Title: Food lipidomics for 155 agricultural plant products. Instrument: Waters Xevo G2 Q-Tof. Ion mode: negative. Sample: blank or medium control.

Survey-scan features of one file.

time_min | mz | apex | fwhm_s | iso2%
2.88 | 297.867 | 1.7e2 | 5 | -
2.88 | 261.896 | 2.9e2 | 1 | -
2.88 | 148.051 | 2.1e2 | 3 | -
2.88 | 168.890 | 1.8e2 | 5 | -
2.88 | 141.873 | 1.3e2 | 2 | -
2.88 | 256.243 | 8.5e1 | 3 | -
2.89 | 106.041 | 1.1e2 | 3 | -
2.89 | 146.969 | 2.0e2 | 3 | -
2.90 | 263.888 | 2.4e2 | 2 | -
2.91 | 187.862 | 3.1e2 | 4 | -
2.91 | 111.009 | 1.3e2 | 3 | -
2.91 | 255.827 | 3.3e2 | 3 | -
2.91 | 134.033 | 1.2e2 | 2 | -
2.92 | 255.230 | 2.6e2 | 3 | -
2.92 | 121.029 | 1.6e2 | 2 | -
2.92 | 123.055 | 1.1e2 | 2 | -
2.92 | 189.859 | 3.8e2 | 4 | -
2.92 | 191.027 | 1.7e2 | 1 | -
2.93 | 142.880 | 2.3e2 | 2 | -
2.94 | 318.721 | 1.2e2 | 5 | -
2.95 | 255.823 | 3.9e2 | 4 | -
2.95 | 257.817 | 1.9e2 | 2 | -
2.95 | 119.024 | 1.4e2 | 2 | -
2.95 | 214.879 | 1.5e2 | 2 | -
2.95 | 170.886 | 1.2e2 | 3 | -
2.95 | 122.895 | 6.9e1 | 2 | -
2.96 | 187.859 | 3.2e2 | 3 | -
2.96 | 191.017 | 3.0e2 | 2 | -
2.96 | 168.888 | 2.3e2 | 1 | -
2.96 | 164.830 | 1.6e2 | 2 | -
2.97 | 223.841 | 2.1e2 | 3 | -
2.97 | 144.882 | 2.6e2 | 4 | -
2.98 | 100.934 | 3.3e2 | 1 | -
2.98 | 146.965 | 3.3e2 | 2 | -
2.98 | 143.868 | 3.1e2 | 2 | -
2.98 | 136.050 | 1.4e2 | 3 | -
2.98 | 121.036 | 1.4e2 | 2 | -
2.99 | 199.805 | 2.6e2 | 2 | -
2.99 | 189.857 | 2.5e2 | 3 | -
2.99 | 299.200 | 1.3e2 | 1 | -
